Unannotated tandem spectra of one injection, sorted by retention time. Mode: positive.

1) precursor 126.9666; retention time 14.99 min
strong (>30%): 84.959
medium (5-30%): 116.973 90.947 125.078 108.961 111.968 126.970 80.047 125.040 101.942 115.026 78.996
weak (<5%): 87.944 117.978 101.000 109.955 118.956

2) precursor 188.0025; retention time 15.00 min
strong (>30%): 163.941 181.951 118.942 145.931 119.973 146.019 90.947 128.960
medium (5-30%): 114.947 144.980 164.982 116.949 98.974 128.938 135.945 144.925 121.966 136.957 113.961 145.000 180.969 84.962 83.086 97.997 149.001 164.031 88.968 142.971 91.954 153.952 160.012 167.957 176.967 120.955 123.089 180.925

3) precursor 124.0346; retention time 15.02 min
strong (>30%): 99.948 113.965 90.946
medium (5-30%): 84.958 117.957 115.945 100.944 84.938 109.941 81.975 102.945 78.033
weak (<5%): 111.015 86.945

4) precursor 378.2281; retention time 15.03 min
strong (>30%): 355.193 335.176 336.174
medium (5-30%): 146.992 335.860 337.188 199.876 310.869 334.161 333.190 191.005 341.180 279.894 309.190 195.079 195.993 338.178 112.988 321.056 324.806 219.868 357.220 100.946 175.000 202.050 329.370 134.991 166.866 215.050 357.907 314.131 328.902 354.196 165.009 209.028 343.100

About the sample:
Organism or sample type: Mus musculus
Acquired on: maXis
Preparation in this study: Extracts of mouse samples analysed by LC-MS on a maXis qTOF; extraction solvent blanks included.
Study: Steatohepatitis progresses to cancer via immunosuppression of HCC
